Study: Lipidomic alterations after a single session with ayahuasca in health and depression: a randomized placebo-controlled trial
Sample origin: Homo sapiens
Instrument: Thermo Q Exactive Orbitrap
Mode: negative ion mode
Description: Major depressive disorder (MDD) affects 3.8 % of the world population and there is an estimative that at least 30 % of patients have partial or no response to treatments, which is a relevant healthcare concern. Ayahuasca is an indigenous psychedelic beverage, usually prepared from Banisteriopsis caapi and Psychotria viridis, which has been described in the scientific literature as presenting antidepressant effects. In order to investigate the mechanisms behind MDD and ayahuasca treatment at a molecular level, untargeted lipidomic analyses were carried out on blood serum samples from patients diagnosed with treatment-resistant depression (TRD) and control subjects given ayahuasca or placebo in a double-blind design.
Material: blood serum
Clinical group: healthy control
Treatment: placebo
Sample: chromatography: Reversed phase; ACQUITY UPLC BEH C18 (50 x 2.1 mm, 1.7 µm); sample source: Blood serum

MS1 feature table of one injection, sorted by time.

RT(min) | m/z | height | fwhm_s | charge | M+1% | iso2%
5.16 | 467.2861 | 2.3e5 | 76 | - | - | -
5.16 | 578.3458 | 1.6e5 | 8 | 1 | 53 | -
5.16 | 147.0133 | 7.3e4 | 26 | - | - | -
5.17 | 146.9598 | 1.4e5 | 7 | - | - | -
5.17 | 129.0194 | 9.9e4 | 10 | - | - | -
5.17 | 457.9983 | 8.2e4 | 15 | - | - | -
5.17 | 222.9764 | 7.4e4 | 18 | - | - | -
5.19 | 602.3462 | 3.3e5 | 9 | 1 | 38 | -
5.19 | 141.0113 | 2.7e5 | 13 | - | - | -
5.19 | 451.8752 | 8.3e4 | 12 | - | - | -
5.20 | 217.0898 | 1.2e5 | 7 | - | - | -
5.20 | 230.0279 | 8.5e4 | 17 | - | - | -
5.20 | 428.9151 | 8.5e4 | 10 | - | - | -
5.20 | 300.0808 | 8.3e4 | 47 | - | - | -
5.20 | 216.9858 | 7.3e4 | 7 | - | - | -
5.21 | 165.0407 | 8.1e4 | 12 | - | - | -
5.21 | 131.0713 | 7.6e4 | 9 | - | - | -
5.21 | 681.2961 | 7.6e4 | 7 | - | - | -
5.22 | 365.2461 | 4.1e5 | 6 | 1 | 26 | 42
5.22 | 375.2749 | 1.4e5 | 6 | - | - | -
5.22 | 169.0170 | 9.4e4 | 11 | - | - | -
5.22 | 671.2673 | 9.3e4 | 4 | - | - | -
5.22 | 224.0232 | 8.1e4 | 15 | - | - | -
5.24 | 146.9712 | 1.5e5 | 11 | - | - | -
5.24 | 116.0798 | 8.0e4 | 57 | - | - | -
5.25 | 375.2932 | 9.5e4 | 28 | - | - | -
5.25 | 413.2206 | 9.0e4 | 3 | - | - | -
5.25 | 341.1965 | 7.3e4 | 5 | - | - | -
5.26 | 141.0629 | 9.7e4 | 4 | - | - | -
5.26 | 329.1605 | 9.3e4 | 16 | - | - | -
5.26 | 229.1079 | 8.0e4 | 9 | - | - | -
5.26 | 217.0199 | 8.0e4 | 4 | - | - | -
5.26 | 188.9718 | 7.2e4 | 32 | - | - | -
5.27 | 197.9631 | 2.0e5 | 47 | - | - | -
5.27 | 216.9180 | 1.5e5 | 66 | - | - | -
5.27 | 219.9991 | 9.6e4 | 52 | - | - | -
5.27 | 233.9786 | 8.8e4 | 30 | - | - | -
5.27 | 461.2394 | 7.9e4 | 7 | - | - | -
5.27 | 416.9754 | 7.6e4 | 6 | - | - | -
5.27 | 145.0870 | 7.3e4 | 8 | - | - | -
5.30 | 229.0446 | 8.7e4 | 15 | - | - | -
5.31 | 597.2175 | 7.2e4 | 30 | - | - | -
5.32 | 251.1482 | 7.5e4 | 57 | - | - | -
5.33 | 129.0194 | 8.0e4 | 4 | - | - | -
5.35 | 146.9719 | 1.5e5 | 8 | - | - | -
5.35 | 118.9182 | 1.2e5 | 61 | - | - | -
5.35 | 140.9863 | 7.0e4 | 15 | - | - | -
5.36 | 217.0171 | 1.5e5 | 111 | - | - | -
5.37 | 403.1970 | 7.2e4 | 18 | - | - | -
5.38 | 275.0263 | 1.0e5 | 123 | - | - | -
5.39 | 216.9888 | 1.6e5 | 48 | - | - | -
5.39 | 221.0664 | 7.7e4 | 8 | - | - | -
5.41 | 327.1807 | 1.1e5 | 71 | - | - | -
5.41 | 378.9848 | 1.0e5 | 99 | - | - | -
5.41 | 229.1442 | 9.8e4 | 7 | - | - | -
5.41 | 361.1865 | 7.6e4 | 8 | - | - | -
5.42 | 141.0111 | 3.0e5 | 11 | - | - | -
5.42 | 337.2360 | 1.6e5 | 89 | - | - | -
5.42 | 273.1344 | 1.2e5 | 59 | - | - | -
5.42 | 253.1444 | 9.6e4 | 12 | - | - | -
5.42 | 189.0073 | 8.5e4 | 55 | - | - | -
5.43 | 354.0132 | 1.9e5 | 6 | - | - | -
5.43 | 265.1479 | 1.6e5 | 7 | - | - | -
5.43 | 592.2817 | 1.6e5 | 5 | - | - | -
5.43 | 259.1186 | 1.4e5 | 12 | - | - | -
5.43 | 510.3281 | 1.3e5 | 7 | - | - | -
5.43 | 318.0366 | 1.3e5 | 10 | - | - | -
5.43 | 257.1395 | 1.2e5 | 10 | - | - | -
5.43 | 381.3373 | 1.2e5 | 35 | - | - | -
5.43 | 407.2827 | 1.1e5 | 12 | - | - | -
5.43 | 227.0923 | 1.1e5 | 13 | - | - | -
5.43 | 319.0338 | 1.1e5 | 4 | - | - | -
5.43 | 122.0329 | 1.1e5 | 45 | - | - | -
5.43 | 382.0296 | 1.1e5 | 6 | - | - | -
5.43 | 431.0295 | 9.2e4 | 5 | - | - | -
5.43 | 405.2672 | 9.1e4 | 8 | - | - | -
5.43 | 215.1651 | 8.3e4 | 15 | - | - | -
5.44 | 355.0104 | 3.5e5 | 7 | - | - | -
5.44 | 389.4970 | 3.2e5 | 6 | - | - | -
5.44 | 326.1875 | 2.9e5 | 7 | - | - | -
5.44 | 242.2206 | 2.9e5 | 65 | - | - | -
5.44 | 381.0320 | 2.0e5 | 6 | - | - | -
5.44 | 372.2751 | 1.5e5 | 5 | - | - | -
5.44 | 271.1189 | 1.5e5 | 8 | - | - | -
5.44 | 127.0400 | 1.4e5 | 34 | - | - | -
5.44 | 492.2465 | 1.3e5 | 7 | - | - | -
5.44 | 344.9990 | 1.3e5 | 7 | - | - | -
5.44 | 585.5100 | 1.3e5 | 5 | - | - | -
5.44 | 369.3010 | 1.1e5 | 84 | - | - | -
5.44 | 329.1606 | 1.0e5 | 48 | - | - | -
5.44 | 175.0975 | 9.8e4 | 20 | - | - | -
5.44 | 183.0047 | 9.8e4 | 17 | - | - | -
5.44 | 357.1918 | 9.7e4 | 50 | - | - | -
5.44 | 366.2679 | 9.2e4 | 6 | - | - | -
5.44 | 471.2624 | 9.2e4 | 17 | - | - | -
5.44 | 417.3222 | 9.2e4 | 35 | - | - | -
5.44 | 300.2624 | 8.7e4 | 12 | - | - | -
5.44 | 189.9795 | 7.4e4 | 10 | - | - | -
5.44 | 378.0579 | 7.3e4 | 6 | - | - | -
5.44 | 202.9967 | 7.3e4 | 7 | - | - | -
5.46 | 392.2655 | 3.4e5 | 5 | 1 | 43 | -
5.46 | 471.2811 | 3.1e5 | 8 | - | - | -
5.46 | 312.1721 | 2.8e5 | 11 | - | - | -
5.46 | 513.3024 | 2.7e5 | 6 | - | - | -
5.46 | 507.3537 | 2.2e5 | 7 | - | - | -
5.46 | 207.0121 | 2.1e5 | 8 | - | - | -
5.46 | 389.0771 | 1.7e5 | 5 | - | - | -
5.46 | 313.1650 | 1.5e5 | 8 | - | - | -
5.46 | 126.9871 | 1.5e5 | 5 | - | - | -
5.46 | 139.0069 | 1.5e5 | 5 | - | - | -
5.46 | 185.0277 | 1.4e5 | 4 | - | - | -
5.46 | 613.5416 | 1.2e5 | 4 | - | - | -
5.46 | 187.1339 | 1.1e5 | 23 | - | - | -
5.46 | 173.0454 | 1.1e5 | 17 | - | - | -
5.46 | 515.2995 | 1.1e5 | 4 | - | - | -
5.46 | 285.2072 | 1.1e5 | 18 | - | - | -
5.46 | 157.0505 | 1.0e5 | 41 | - | - | -
5.46 | 168.0302 | 9.1e4 | 45 | - | - | -
5.47 | 618.2983 | 4.1e5 | 7 | 1 | 48 | -
5.47 | 531.2844 | 2.0e5 | 4 | - | - | -
5.47 | 593.2771 | 1.8e5 | 5 | - | - | -
5.47 | 382.0125 | 1.7e5 | 14 | - | - | -
5.47 | 445.2576 | 1.5e5 | 6 | - | - | -
5.47 | 299.1498 | 1.3e5 | 39 | - | - | -
5.47 | 343.1761 | 1.2e5 | 10 | - | - | -
5.47 | 231.0873 | 1.1e5 | 27 | - | - | -
5.47 | 345.1554 | 1.1e5 | 32 | - | - | -
5.47 | 171.0662 | 1.1e5 | 26 | - | - | -
5.47 | 337.2055 | 9.9e4 | 4 | - | - | -
5.47 | 413.2202 | 9.4e4 | 40 | - | - | -
5.47 | 226.1449 | 7.4e4 | 10 | - | - | -
5.48 | 491.2442 | 4.1e5 | 7 | - | - | -
5.48 | 280.9740 | 3.5e5 | 18 | - | - | -
5.48 | 591.2792 | 3.0e5 | 6 | - | - | -
5.48 | 490.2498 | 2.6e5 | 7 | - | - | -
5.48 | 453.2886 | 1.8e5 | 6 | - | - | -
5.48 | 140.9726 | 1.5e5 | 25 | - | - | -
5.48 | 113.0608 | 9.7e4 | 76 | - | - | -
5.48 | 457.9982 | 9.3e4 | 28 | - | - | -
5.48 | 224.0232 | 9.1e4 | 40 | - | - | -
5.48 | 547.3115 | 8.8e4 | 51 | - | - | -
5.48 | 157.9941 | 8.2e4 | 22 | - | - | -
5.48 | 440.2507 | 8.2e4 | 4 | - | - | -
5.48 | 472.9175 | 7.6e4 | 8 | - | - | -
5.48 | 298.1563 | 7.5e4 | 12 | - | - | -
5.48 | 539.3459 | 7.3e4 | 7 | - | - | -
5.49 | 132.8678 | 2.7e5 | 245 | - | - | -
5.49 | 496.3129 | 2.3e5 | 10 | - | - | -
5.49 | 282.9712 | 1.6e5 | 13 | - | - | -
5.49 | 100.9336 | 1.5e5 | 10 | - | - | -
5.49 | 267.2330 | 1.5e5 | 67 | - | - | -
5.49 | 470.2605 | 1.3e5 | 63 | - | - | -
5.49 | 116.9286 | 1.1e5 | 22 | - | - | -
5.49 | 522.2386 | 1.0e5 | 12 | - | - | -
5.49 | 213.0155 | 8.3e4 | 11 | - | - | -
5.49 | 234.9285 | 8.2e4 | 20 | - | - | -
5.49 | 112.9826 | 7.9e4 | 7 | - | - | -
5.49 | 183.0330 | 7.8e4 | 32 | - | - | -
5.49 | 127.0764 | 7.2e4 | 9 | - | - | -
5.51 | 141.0119 | 2.8e5 | 12 | - | - | -
5.51 | 217.1080 | 1.2e5 | 38 | - | - | -
5.51 | 159.1026 | 1.0e5 | 60 | - | - | -
5.53 | 129.0193 | 9.7e4 | 18 | - | - | -
5.54 | 141.0113 | 2.9e5 | 12 | - | - | -
5.54 | 465.2727 | 1.3e5 | 13 | - | - | -
5.54 | 352.9486 | 1.1e5 | 10 | - | - | -
5.55 | 442.9796 | 1.5e5 | 54 | - | - | -
5.55 | 280.2363 | 1.2e5 | 90 | - | - | -
5.55 | 347.8783 | 8.0e4 | 12 | - | - | -
5.55 | 147.9701 | 7.6e4 | 12 | - | - | -
5.57 | 597.2174 | 9.0e4 | 10 | - | - | -
5.57 | 336.8936 | 8.4e4 | 20 | - | - | -
5.58 | 233.9785 | 7.5e4 | 12 | - | - | -
5.58 | 116.0798 | 7.2e4 | 31 | - | - | -
5.59 | 385.9706 | 1.3e5 | 11 | - | - | -
5.59 | 172.1060 | 8.4e4 | 7 | - | - | -
5.60 | 433.9553 | 1.1e5 | 12 | - | - | -
5.60 | 156.9515 | 7.7e4 | 4 | - | - | -
5.60 | 245.1029 | 7.5e4 | 9 | - | - | -
5.61 | 365.8886 | 1.2e5 | 149 | - | - | -
5.61 | 257.2395 | 1.2e5 | 44 | - | - | -
5.61 | 428.9148 | 8.9e4 | 12 | - | - | -
5.63 | 407.2651 | 9.9e4 | 106 | - | - | -
5.63 | 445.2433 | 7.8e4 | 15 | - | - | -
5.63 | 817.5797 | 7.3e4 | 9 | - | - | -
5.64 | 141.0262 | 9.0e4 | 28 | - | - | -
5.64 | 229.0447 | 7.4e4 | 19 | - | - | -
5.65 | 197.9631 | 2.1e5 | 45 | - | - | -
5.65 | 216.9194 | 1.5e5 | 24 | - | - | -
5.65 | 660.3489 | 1.1e5 | 11 | - | - | -
5.65 | 255.1238 | 9.1e4 | 12 | - | - | -
5.66 | 136.8629 | 9.4e4 | 12 | - | - | -
5.66 | 290.9057 | 7.6e4 | 22 | - | - | -
5.67 | 146.9597 | 1.4e5 | 15 | - | - | -
5.67 | 165.0408 | 9.0e4 | 18 | - | - | -
5.67 | 149.0607 | 7.4e4 | 10 | - | - | -
5.67 | 183.0047 | 7.1e4 | 9 | - | - | -
5.69 | 230.0280 | 9.1e4 | 72 | - | - | -
5.69 | 490.8730 | 7.8e4 | 36 | - | - | -
5.69 | 410.1623 | 7.7e4 | 15 | - | - | -
